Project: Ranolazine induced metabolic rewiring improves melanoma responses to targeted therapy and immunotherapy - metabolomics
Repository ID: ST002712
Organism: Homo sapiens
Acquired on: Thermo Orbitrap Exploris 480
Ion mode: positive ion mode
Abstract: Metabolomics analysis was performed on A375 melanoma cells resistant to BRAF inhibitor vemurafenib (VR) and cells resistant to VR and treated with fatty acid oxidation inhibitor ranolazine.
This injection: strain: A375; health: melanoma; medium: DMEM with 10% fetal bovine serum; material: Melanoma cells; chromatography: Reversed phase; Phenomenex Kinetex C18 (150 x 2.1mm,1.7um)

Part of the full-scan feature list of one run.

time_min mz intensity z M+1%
3.81 91.505 4.0e6 - -
3.81 152.995 3.5e6 - -
3.81 111.519 3.3e6 - -
3.81 394.242 2.8e6 - -
3.81 305.900 2.5e6 - -
3.81 183.986 2.5e6 1 22
3.81 326.920 2.1e6 - -
3.81 431.756 1.9e6 2 34
3.81 90.005 1.8e6 - -
3.81 224.012 1.7e6 - -
3.81 480.721 1.6e6 2 51
3.81 408.759 1.5e6 - -
3.81 248.148 1.4e6 2 32
3.81 234.132 1.3e6 - -
3.81 466.705 1.2e6 2 38
3.81 399.741 1.2e6 2 49
3.81 142.959 1.2e6 - -
3.81 98.014 1.1e6 - -
3.81 246.862 1.1e6 - -
3.81 132.035 1.1e6 - -
3.81 420.258 1.0e6 - -
3.82 110.020 3.7e8 1 0
3.82 154.990 6.1e7 1 4
3.82 110.522 3.4e7 - -
3.82 109.023 2.3e7 1 2
3.82 163.991 1.6e7 1 6
3.82 88.509 1.2e7 1 2
3.82 118.528 8.8e6 - -
3.82 131.534 8.0e6 - -
3.82 110.520 7.7e6 - -
3.82 110.519 5.8e6 - -
3.82 186.981 5.7e6 1 4
3.82 109.522 3.4e6 - -
3.82 77.999 3.3e6 - -
3.82 139.963 3.2e6 - -
3.82 285.894 2.8e6 - -
3.82 112.520 2.4e6 - -
3.82 131.974 2.2e6 - -
3.82 209.013 1.7e6 - -
3.82 400.748 1.7e6 2 68
3.82 200.996 1.6e6 - -
3.82 119.014 1.6e6 - -
3.82 155.991 1.5e6 - -
3.82 161.995 1.4e6 - -
3.82 112.518 1.2e6 - -
3.82 119.029 1.1e6 - -
3.82 119.528 1.0e6 - -
3.82 111.020 6.9e7 - -
3.82 130.533 1.3e7 - -
3.82 159.969 6.7e6 1 5
3.82 139.988 6.1e6 - -
3.82 420.764 3.8e6 2 44
3.82 113.017 3.4e6 - -
3.82 105.520 2.1e6 - -
3.82 109.524 2.0e6 - -
3.82 89.008 1.9e6 - -
3.82 195.993 1.7e6 - -
3.82 188.001 1.6e6 - -
3.82 200.000 1.4e6 - -
3.82 117.028 1.3e6 - -
3.82 181.988 1.3e6 - -
3.83 113.964 4.0e7 - -
3.83 90.009 1.2e7 - -
3.83 407.756 9.6e6 2 45
3.83 131.534 8.2e6 - -
3.83 112.528 7.9e6 - -
3.83 97.515 6.2e6 1 6
3.83 393.740 4.7e6 - -
3.83 399.764 4.6e6 2 40
3.83 132.531 3.1e6 - -
3.83 130.522 2.8e6 - -
3.83 111.968 2.3e6 - -
3.83 115.964 1.8e6 - -
3.83 419.756 1.7e6 - -
3.83 227.408 1.7e6 - -
3.83 140.996 1.6e6 - -
3.83 131.035 1.5e6 - -
3.83 428.269 1.4e6 2 45
3.83 479.713 1.3e6 - -
3.83 413.756 1.3e6 2 49
3.83 415.261 1.1e6 2 60
3.83 169.977 1.1e6 - -
3.83 158.986 1.1e6 - -
3.83 99.011 1.1e6 - -
3.83 89.507 1.8e8 1 0
3.83 98.512 1.0e8 1 0
3.83 99.512 8.4e6 - -
3.83 99.014 5.8e6 - -
3.83 99.012 1.9e6 - -
3.83 137.988 1.3e6 - -
3.83 110.522 2.5e7 - -
3.83 118.528 1.0e7 - -
3.83 102.034 7.1e6 - -
3.84 110.020 2.7e8 - -
3.84 113.964 3.3e7 - -
3.84 94.045 5.9e6 - -
3.84 68.993 5.6e6 - -
3.84 99.014 4.4e6 - -
3.84 110.519 3.5e6 - -
3.84 167.013 1.8e6 - -
3.84 73.532 1.8e6 - -
3.85 89.507 1.4e8 - -
3.85 112.018 1.5e7 - -
3.85 81.521 6.1e6 - -
3.85 90.507 5.7e6 - -
3.85 90.526 4.0e6 - -
3.85 98.015 1.2e6 - -
3.85 112.528 5.8e6 - -
3.86 102.034 1.6e7 - -
3.86 94.045 8.6e6 - -
3.86 202.078 1.8e6 1 17
3.86 82.537 2.6e6 - -
3.87 125.986 3.1e6 - -
3.87 102.034 2.3e7 1 0
3.87 81.521 1.3e7 - -
3.87 73.532 2.7e6 - -
3.87 271.917 1.3e6 - -
3.87 95.044 1.1e6 - -
3.88 167.013 3.3e6 1 5
3.88 110.020 1.1e8 - -
3.88 89.507 6.2e7 - -
3.88 122.547 3.3e6 - -
3.88 172.956 2.3e6 1 6
3.88 81.521 1.3e7 - -
3.88 110.522 1.0e7 - -
3.88 90.526 8.3e6 - -
3.89 98.512 4.1e7 - -
3.89 125.986 3.3e6 - -
3.89 111.039 1.4e6 - -
3.89 102.536 2.2e6 - -
3.91 90.526 5.4e6 - -
3.91 68.993 1.3e6 - -
3.91 110.020 6.4e7 - -
3.91 80.050 9.0e6 - -
3.91 99.512 2.2e6 - -
3.92 89.507 3.2e7 - -
3.93 172.133 1.1e6 - -
3.93 111.020 8.5e6 - -
3.93 90.507 1.6e6 - -
3.94 89.507 2.3e7 - -
3.95 80.050 5.6e6 - -
3.95 116.524 1.2e6 - -
3.97 172.133 1.5e6 - -
3.97 99.512 1.1e6 - -
3.99 113.964 5.7e6 - -
3.99 98.512 1.0e7 - -
4.01 158.003 4.0e6 - -
4.02 172.133 1.6e6 - -
4.05 102.034 4.7e6 - -
4.05 113.964 4.3e6 - -
4.06 89.507 1.3e7 - -
4.06 112.018 1.3e6 - -
4.08 113.964 3.6e6 - -
4.09 102.034 3.8e6 - -
4.10 89.507 1.1e7 - -
4.14 110.020 1.1e7 1 0
4.16 89.507 9.6e6 - -
4.16 81.521 2.5e6 - -
4.17 89.507 8.6e6 - -
4.17 113.964 3.0e6 - -
4.20 89.507 9.3e6 - -
4.22 89.507 8.7e6 - -
4.22 110.020 8.1e6 - -
4.22 98.512 6.9e6 - -
4.25 89.507 7.7e6 - -
4.28 89.507 7.6e6 - -
4.29 98.512 6.8e6 - -
4.34 89.507 6.9e6 - -
4.35 89.507 7.7e6 - -
4.38 89.507 6.6e6 - -
4.40 89.507 6.8e6 - -
4.40 110.020 4.1e6 - -
4.41 89.507 6.3e6 - -
4.42 98.512 6.2e6 - -
4.42 98.512 6.1e6 - -
4.43 89.507 6.6e6 - -
4.44 98.512 6.0e6 - -
4.46 159.113 1.6e6 - -
4.46 89.507 6.2e6 - -
4.50 89.507 6.2e6 - -
4.50 98.512 6.1e6 - -
4.51 98.512 5.8e6 - -
4.51 89.507 6.2e6 - -
4.51 110.020 2.8e6 - -
4.58 89.507 6.0e6 - -
4.58 81.521 1.9e6 - -
4.62 98.512 5.7e6 - -
4.62 159.113 1.6e6 - -
4.64 89.507 5.3e6 - -
4.65 89.507 5.3e6 - -
4.66 89.507 5.2e6 - -
4.67 98.512 5.4e6 - -
4.69 98.512 5.3e6 - -
4.75 89.507 4.6e6 - -
4.77 159.113 1.6e6 - -
4.81 89.507 5.0e6 - -
4.82 98.512 5.2e6 - -
4.85 89.507 4.8e6 - -
4.92 89.507 4.7e6 - -
4.99 98.512 4.5e6 - -
